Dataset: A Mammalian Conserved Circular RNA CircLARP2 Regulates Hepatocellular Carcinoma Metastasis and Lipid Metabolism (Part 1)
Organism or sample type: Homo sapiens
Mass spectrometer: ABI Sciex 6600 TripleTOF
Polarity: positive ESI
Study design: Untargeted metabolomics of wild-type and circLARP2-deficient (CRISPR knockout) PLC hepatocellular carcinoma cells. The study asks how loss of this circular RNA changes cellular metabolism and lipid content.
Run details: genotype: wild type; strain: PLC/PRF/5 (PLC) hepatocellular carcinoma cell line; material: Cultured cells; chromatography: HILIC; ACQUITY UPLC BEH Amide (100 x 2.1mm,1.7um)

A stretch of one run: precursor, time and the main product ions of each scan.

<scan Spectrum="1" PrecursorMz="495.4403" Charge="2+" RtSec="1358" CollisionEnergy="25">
<m_z>495.440 439.203 383.139 336.802 109.101 95.086 85.101 318.792 183.174 90.977</m_z>
<intensity>100.0 42.5 13.4 12.7 12.2 10.4 9.0 8.9 8.4 7.3</intensity>
</scan>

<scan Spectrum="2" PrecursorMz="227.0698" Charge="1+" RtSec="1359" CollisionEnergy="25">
<m_z>84.960 90.977 143.997 125.986 163.027 167.012 158.964 102.971 186.043 162.007</m_z>
<intensity>100.0 98.1 90.3 49.1 25.5 20.2 19.1 18.1 14.0 13.3</intensity>
</scan>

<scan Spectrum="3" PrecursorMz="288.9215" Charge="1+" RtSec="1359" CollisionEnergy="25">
<m_z>90.977 220.934 288.920</m_z>
<intensity>100.0 59.5 1.9</intensity>
</scan>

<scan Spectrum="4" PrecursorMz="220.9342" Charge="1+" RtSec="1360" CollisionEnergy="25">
<m_z>90.977 161.132 203.179 203.144 81.070</m_z>
<intensity>100.0 1.8 1.5 1.2 1.1</intensity>
</scan>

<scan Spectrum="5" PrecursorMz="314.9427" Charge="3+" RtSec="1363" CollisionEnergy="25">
<m_z>268.911 250.901 203.127 246.859 264.869 184.888 259.190 298.246 273.916 280.235</m_z>
<intensity>100.0 64.7 34.4 24.9 22.9 21.7 16.8 15.4 13.5 12.6</intensity>
</scan>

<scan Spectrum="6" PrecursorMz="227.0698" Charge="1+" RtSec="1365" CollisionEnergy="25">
<m_z>84.960 90.977 143.997 125.986 163.027 102.970 167.012 158.964 186.043 162.007</m_z>
<intensity>100.0 95.5 81.2 48.8 24.1 17.9 16.4 15.1 13.4 12.8</intensity>
</scan>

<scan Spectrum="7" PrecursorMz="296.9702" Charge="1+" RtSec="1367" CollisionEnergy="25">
<m_z>232.928 250.938 279.231 214.917 255.943 256.263 261.221 95.086 273.954 274.974</m_z>
<intensity>100.0 55.8 32.1 20.0 16.3 10.6 8.1 7.2 6.8 5.6</intensity>
</scan>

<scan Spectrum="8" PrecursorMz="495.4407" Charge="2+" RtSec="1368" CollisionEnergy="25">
<m_z>495.441 439.202 95.086 109.101 383.140 336.803 183.174 90.977 85.102 318.795</m_z>
<intensity>100.0 32.0 14.7 13.7 10.4 10.1 8.8 6.8 6.2 5.5</intensity>
</scan>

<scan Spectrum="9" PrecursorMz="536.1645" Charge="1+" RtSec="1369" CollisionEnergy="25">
<m_z>299.061 167.055 415.036 90.977 281.051 344.977 359.028 239.094 330.844 503.103</m_z>
<intensity>100.0 20.1 19.4 17.1 10.2 9.0 8.3 7.9 7.4 6.7</intensity>
</scan>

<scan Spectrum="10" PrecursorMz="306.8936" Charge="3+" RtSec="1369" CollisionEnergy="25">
<m_z>90.977 238.907 289.179 158.964 216.900 88.113 260.884 264.870 246.859 95.086</m_z>
<intensity>100.0 20.2 18.0 8.9 8.7 7.3 7.0 6.2 4.0 3.8</intensity>
</scan>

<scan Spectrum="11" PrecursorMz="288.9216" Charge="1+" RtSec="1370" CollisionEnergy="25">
<m_z>90.977 220.934 288.922</m_z>
<intensity>100.0 58.7 1.9</intensity>
</scan>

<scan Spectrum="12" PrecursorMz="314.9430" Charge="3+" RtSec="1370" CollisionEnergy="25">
<m_z>268.911 250.901 203.127 246.859 259.190 264.869 184.888 298.244 280.235 273.917</m_z>
<intensity>100.0 74.0 34.5 26.3 20.2 19.6 19.1 16.3 15.8 14.2</intensity>
</scan>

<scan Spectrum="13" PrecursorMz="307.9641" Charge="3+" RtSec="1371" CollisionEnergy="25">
<m_z>220.906 243.922 226.893 90.977 244.903 266.927 284.935 202.895 238.916 225.912</m_z>
<intensity>100.0 99.9 64.8 53.7 44.1 38.7 38.1 37.4 26.6 23.6</intensity>
</scan>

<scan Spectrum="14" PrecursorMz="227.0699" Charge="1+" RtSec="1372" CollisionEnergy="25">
<m_z>90.977 84.960 143.997 125.986 163.028 158.964 167.013 102.970 186.044 162.007</m_z>
<intensity>100.0 73.0 59.8 35.4 18.5 14.6 13.3 13.0 9.7 8.6</intensity>
</scan>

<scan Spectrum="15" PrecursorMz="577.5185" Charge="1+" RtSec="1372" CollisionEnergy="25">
<m_z>577.515 95.086 83.086 81.070 109.101 97.101 265.252 121.101 135.116 239.236</m_z>
<intensity>100.0 20.4 14.1 13.9 13.2 9.5 8.9 7.4 7.2 6.0</intensity>
</scan>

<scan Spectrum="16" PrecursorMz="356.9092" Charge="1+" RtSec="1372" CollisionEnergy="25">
<m_z>220.934 90.977 288.921 91.057 328.861 306.871 226.951 158.964 198.810</m_z>
<intensity>100.0 61.2 43.8 3.8 3.3 2.7 2.6 2.4 2.0</intensity>
</scan>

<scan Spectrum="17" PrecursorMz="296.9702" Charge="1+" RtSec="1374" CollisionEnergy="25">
<m_z>232.928 250.938 279.231 214.917 255.944 256.264 261.220 95.086 273.954 274.975</m_z>
<intensity>100.0 54.7 30.5 18.7 16.3 9.4 7.4 7.1 5.9 5.5</intensity>
</scan>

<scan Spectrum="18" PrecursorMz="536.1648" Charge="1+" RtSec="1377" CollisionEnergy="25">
<m_z>299.061 415.035 167.055 90.977 281.052 344.976 359.029 503.109 239.093 149.044</m_z>
<intensity>100.0 25.2 25.0 15.0 12.6 10.7 10.2 8.4 7.6 7.3</intensity>
</scan>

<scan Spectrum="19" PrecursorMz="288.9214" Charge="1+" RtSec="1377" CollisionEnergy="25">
<m_z>90.977 220.934 288.921</m_z>
<intensity>100.0 62.3 1.9</intensity>
</scan>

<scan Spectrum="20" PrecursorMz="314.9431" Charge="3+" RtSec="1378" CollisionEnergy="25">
<m_z>268.911 250.901 203.127 246.859 259.190 184.888 264.870 280.234 273.917 298.246</m_z>
<intensity>100.0 91.5 39.0 26.0 23.4 22.6 21.0 15.8 15.4 14.7</intensity>
</scan>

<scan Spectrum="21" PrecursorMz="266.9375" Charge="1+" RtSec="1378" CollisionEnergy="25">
<m_z>220.906 238.916 202.895 243.922 249.186 262.951 95.086 184.885 225.911 98.985</m_z>
<intensity>100.0 28.8 26.1 23.6 12.3 6.9 6.5 5.0 4.9 4.6</intensity>
</scan>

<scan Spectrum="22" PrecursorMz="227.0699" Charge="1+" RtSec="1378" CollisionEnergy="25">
<m_z>90.977 84.960 143.997 125.986 163.028 158.964 167.013 102.971 162.007 186.043</m_z>
<intensity>100.0 78.5 61.1 41.7 19.1 15.8 14.1 13.2 9.2 8.8</intensity>
</scan>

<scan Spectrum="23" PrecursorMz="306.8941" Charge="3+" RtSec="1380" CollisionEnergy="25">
<m_z>90.977 238.907 289.177 158.964 216.899 260.885 88.112 164.919 264.869 246.859</m_z>
<intensity>100.0 21.0 12.0 10.0 8.0 7.5 4.7 3.8 3.1 2.7</intensity>
</scan>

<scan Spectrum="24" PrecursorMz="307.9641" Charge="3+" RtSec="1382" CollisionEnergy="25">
<m_z>243.921 90.977 220.906 226.893 244.903 284.934 202.895 266.930 238.916 225.910</m_z>
<intensity>100.0 91.8 70.6 46.1 40.9 40.7 40.2 39.7 20.9 19.5</intensity>
</scan>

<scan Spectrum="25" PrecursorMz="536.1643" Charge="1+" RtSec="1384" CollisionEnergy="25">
<m_z>299.061 415.037 167.055 90.977 281.051 359.027 503.104 330.842 239.095 223.063</m_z>
<intensity>100.0 27.1 26.2 17.9 10.9 10.5 9.6 9.5 5.9 5.8</intensity>
</scan>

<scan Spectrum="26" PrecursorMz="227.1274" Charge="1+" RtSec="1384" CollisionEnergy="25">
<m_z>90.977 84.960 143.997 125.986 227.126 163.027 102.971 167.013 158.964 186.043</m_z>
<intensity>100.0 90.5 70.6 44.9 35.0 21.0 15.7 15.4 14.7 10.8</intensity>
</scan>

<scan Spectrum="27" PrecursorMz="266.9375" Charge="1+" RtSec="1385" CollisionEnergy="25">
<m_z>220.906 202.895 238.916 243.921 249.185 184.885 95.086 262.953 225.910 81.070</m_z>
<intensity>100.0 28.6 25.5 19.2 12.1 6.5 6.0 6.0 4.5 4.5</intensity>
</scan>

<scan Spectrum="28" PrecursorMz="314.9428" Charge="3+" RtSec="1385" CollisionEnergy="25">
<m_z>268.911 250.901 203.128 246.859 264.869 184.889 298.244 259.192 280.234 273.916</m_z>
<intensity>100.0 74.9 28.8 26.6 22.8 19.6 16.4 15.3 15.2 14.8</intensity>
</scan>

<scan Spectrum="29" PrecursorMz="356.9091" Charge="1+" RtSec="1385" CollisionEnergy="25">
<m_z>220.934 90.977 288.921 328.861 158.964 297.061 231.754 226.953 232.929 289.747</m_z>
<intensity>100.0 60.1 51.9 3.9 2.9 2.7 2.7 2.5 2.3 2.0</intensity>
</scan>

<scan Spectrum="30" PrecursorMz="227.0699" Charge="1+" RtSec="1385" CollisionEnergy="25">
<m_z>90.977 84.960 143.997 125.986 163.027 158.964 167.012 102.970 162.007 186.043</m_z>
<intensity>100.0 83.2 70.5 39.6 20.2 18.7 17.4 14.8 10.0 9.1</intensity>
</scan>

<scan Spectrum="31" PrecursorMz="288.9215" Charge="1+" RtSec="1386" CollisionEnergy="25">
<m_z>90.977 220.934 288.921</m_z>
<intensity>100.0 56.5 1.6</intensity>
</scan>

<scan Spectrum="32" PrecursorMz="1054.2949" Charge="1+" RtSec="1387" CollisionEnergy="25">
<m_z>355.069 299.062 239.094 359.028 167.056 429.086 225.043 221.085 90.977 281.051</m_z>
<intensity>100.0 65.6 53.5 38.5 20.7 20.2 18.9 13.3 13.1 12.2</intensity>
</scan>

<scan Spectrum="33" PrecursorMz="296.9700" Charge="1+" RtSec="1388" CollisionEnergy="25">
<m_z>232.928 250.938 279.231 214.917 255.944 256.263 95.086 261.221 273.955 204.933</m_z>
<intensity>100.0 60.0 34.3 17.8 17.6 10.4 7.3 7.0 6.9 6.4</intensity>
</scan>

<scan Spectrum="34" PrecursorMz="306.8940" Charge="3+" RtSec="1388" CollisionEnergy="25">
<m_z>90.977 238.907 289.179 158.964 260.886 216.898 214.681 88.112 246.859 164.920</m_z>
<intensity>100.0 19.2 12.6 9.5 8.5 6.1 5.3 3.8 3.7 3.6</intensity>
</scan>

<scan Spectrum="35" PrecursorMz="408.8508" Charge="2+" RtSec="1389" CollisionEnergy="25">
<m_z>80.948 90.977 340.864 282.905 350.891 164.921 368.823 350.821 107.967 158.965</m_z>
<intensity>100.0 42.2 31.2 24.8 22.8 16.2 13.8 11.7 10.7 9.6</intensity>
</scan>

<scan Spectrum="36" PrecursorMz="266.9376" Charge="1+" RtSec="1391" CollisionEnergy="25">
<m_z>220.906 238.916 202.895 243.922 249.184 184.885 95.086 98.984 225.911 133.101</m_z>
<intensity>100.0 28.1 28.1 21.7 14.9 7.8 6.5 5.1 5.1 4.7</intensity>
</scan>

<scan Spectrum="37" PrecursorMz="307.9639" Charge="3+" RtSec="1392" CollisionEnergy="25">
<m_z>243.922 220.905 226.892 90.977 244.903 284.935 266.930 202.895 225.912 214.062</m_z>
<intensity>100.0 92.7 64.2 63.4 59.6 47.8 42.6 39.1 24.3 20.6</intensity>
</scan>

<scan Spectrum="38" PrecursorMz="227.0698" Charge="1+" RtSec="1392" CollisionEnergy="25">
<m_z>90.977 84.960 143.997 125.986 163.027 158.964 102.970 167.013 186.043 162.007</m_z>
<intensity>100.0 70.9 54.3 34.1 16.9 16.3 11.8 11.7 8.6 6.6</intensity>
</scan>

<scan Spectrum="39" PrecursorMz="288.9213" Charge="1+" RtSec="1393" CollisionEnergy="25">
<m_z>90.977 220.934 288.921</m_z>
<intensity>100.0 57.9 1.8</intensity>
</scan>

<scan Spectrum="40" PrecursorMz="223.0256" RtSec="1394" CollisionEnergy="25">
<m_z>205.157 187.148 200.972 121.100 95.085 107.085 205.121 159.968 81.070 155.142</m_z>
<intensity>100.0 76.9 48.1 44.2 44.1 38.6 37.7 35.7 34.9 33.8</intensity>
</scan>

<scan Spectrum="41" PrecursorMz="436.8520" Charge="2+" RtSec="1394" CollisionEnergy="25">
<m_z>220.934 288.921 90.977 427.822 203.480 114.185 111.117 80.948 564.973 269.314</m_z>
<intensity>100.0 84.7 38.6 5.6 5.0 4.6 4.5 4.4 4.4 4.3</intensity>
</scan>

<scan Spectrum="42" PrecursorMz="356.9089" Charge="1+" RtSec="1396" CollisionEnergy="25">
<m_z>220.934 90.977 288.921 328.864 158.964 215.774 226.951 320.189 92.103 81.070</m_z>
<intensity>100.0 58.9 44.3 4.0 3.6 2.7 2.1 2.1 1.9 1.7</intensity>
</scan>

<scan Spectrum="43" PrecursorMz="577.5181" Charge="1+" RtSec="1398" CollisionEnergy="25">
<m_z>577.514 95.086 109.101 83.086 81.070 97.101 265.253 85.101 135.116 239.236</m_z>
<intensity>100.0 20.1 13.8 13.8 13.2 10.4 9.4 8.0 7.1 6.2</intensity>
</scan>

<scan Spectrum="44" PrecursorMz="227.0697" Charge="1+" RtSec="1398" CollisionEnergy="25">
<m_z>90.977 84.960 143.997 125.986 158.964 163.027 102.970 167.012 186.043 162.007</m_z>
<intensity>100.0 62.6 51.0 31.1 16.5 15.7 11.8 10.4 7.8 5.6</intensity>
</scan>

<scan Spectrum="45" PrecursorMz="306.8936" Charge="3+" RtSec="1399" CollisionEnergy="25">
<m_z>90.977 238.907 289.178 216.899 158.964 260.886 246.860 164.921 271.168 88.112</m_z>
<intensity>100.0 22.0 13.9 11.8 10.6 8.4 4.2 3.5 3.5 3.3</intensity>
</scan>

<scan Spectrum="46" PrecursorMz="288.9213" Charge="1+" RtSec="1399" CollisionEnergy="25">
<m_z>90.977 220.934 288.922 261.960</m_z>
<intensity>100.0 59.8 1.7 1.1</intensity>
</scan>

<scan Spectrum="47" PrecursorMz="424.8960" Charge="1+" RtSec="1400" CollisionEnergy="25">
<m_z>220.934 288.921 90.977 356.846 374.858 215.215 95.085 113.060 102.128 96.922</m_z>
<intensity>100.0 68.5 53.6 13.1 7.7 5.8 5.4 4.8 4.3 4.2</intensity>
</scan>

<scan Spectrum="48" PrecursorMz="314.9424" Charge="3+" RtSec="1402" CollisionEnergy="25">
<m_z>268.911 250.900 203.127 264.870 246.858 259.190 298.245 273.917 184.888 291.927</m_z>
<intensity>100.0 79.2 40.2 24.6 23.0 19.7 16.4 14.9 14.7 12.8</intensity>
</scan>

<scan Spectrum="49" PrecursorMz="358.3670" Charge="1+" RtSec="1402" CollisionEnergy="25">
<m_z>358.368 298.876 90.977 220.934 168.964 289.926 116.053 221.938 173.132 307.953</m_z>
<intensity>100.0 10.6 8.2 3.9 3.1 2.7 2.6 2.6 1.6 1.5</intensity>
</scan>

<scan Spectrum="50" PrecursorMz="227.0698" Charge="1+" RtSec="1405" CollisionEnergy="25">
<m_z>90.977 84.960 143.997 125.986 158.964 163.027 167.013 102.970 186.043 162.007</m_z>
<intensity>100.0 71.1 54.8 31.0 17.4 17.2 13.3 11.3 8.0 7.4</intensity>
</scan>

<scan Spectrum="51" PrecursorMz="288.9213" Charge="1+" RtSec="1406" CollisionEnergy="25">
<m_z>90.977 220.934 288.920 261.960</m_z>
<intensity>100.0 58.7 1.9 1.3</intensity>
</scan>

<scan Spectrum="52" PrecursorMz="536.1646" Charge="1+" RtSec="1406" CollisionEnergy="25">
<m_z>299.061 167.055 415.036 90.977 281.051 149.045 344.977 359.029 503.107 262.923</m_z>
<intensity>100.0 22.5 18.6 17.7 12.3 11.4 11.3 10.4 10.1 7.3</intensity>
</scan>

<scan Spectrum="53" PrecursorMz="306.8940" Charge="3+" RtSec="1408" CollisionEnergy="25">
<m_z>90.977 238.907 289.178 260.885 216.899 158.963 88.112 271.167 289.215 164.920</m_z>
<intensity>100.0 19.7 12.2 9.2 7.7 7.7 4.4 3.3 3.2 2.8</intensity>
</scan>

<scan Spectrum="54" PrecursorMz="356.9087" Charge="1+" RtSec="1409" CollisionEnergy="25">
<m_z>220.934 90.977 288.921 328.862 226.952 158.964 95.086 91.058 81.070 110.098</m_z>
<intensity>100.0 64.3 43.8 4.9 3.8 2.7 2.2 1.7 1.6 1.4</intensity>
</scan>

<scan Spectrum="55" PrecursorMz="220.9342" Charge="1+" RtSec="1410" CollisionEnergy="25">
<m_z>90.977 161.133 213.764 203.143</m_z>
<intensity>100.0 1.4 1.3 1.1</intensity>
</scan>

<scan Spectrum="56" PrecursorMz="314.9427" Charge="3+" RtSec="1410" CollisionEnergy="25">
<m_z>268.911 250.900 203.127 246.859 259.190 264.869 232.890 298.244 184.889 273.916</m_z>
<intensity>100.0 70.7 34.2 21.9 17.6 17.0 15.5 14.6 13.6 12.2</intensity>
</scan>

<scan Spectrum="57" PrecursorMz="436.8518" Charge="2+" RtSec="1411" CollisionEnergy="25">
<m_z>220.934 288.921 90.977 109.101 81.070 833.117 80.948 82.945 232.373 95.086</m_z>
<intensity>100.0 88.4 45.3 5.9 5.6 5.5 5.1 4.9 4.8 4.4</intensity>
</scan>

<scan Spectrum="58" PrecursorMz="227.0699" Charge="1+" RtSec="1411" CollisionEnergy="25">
<m_z>90.977 84.960 143.997 125.986 158.964 163.027 167.013 102.970 162.007 186.043</m_z>
<intensity>100.0 62.9 48.6 30.7 15.4 14.3 10.4 10.0 7.5 5.9</intensity>
</scan>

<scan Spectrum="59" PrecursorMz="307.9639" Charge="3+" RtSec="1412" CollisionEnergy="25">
<m_z>243.922 220.906 90.977 226.893 244.904 284.937 225.911 238.916 266.930 202.895</m_z>
<intensity>100.0 76.3 67.5 56.2 50.8 39.2 25.9 23.1 20.3 20.1</intensity>
</scan>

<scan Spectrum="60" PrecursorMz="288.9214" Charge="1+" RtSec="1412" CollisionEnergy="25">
<m_z>90.977 220.934 288.922 261.960 271.170</m_z>
<intensity>100.0 57.9 1.6 1.4 1.1</intensity>
</scan>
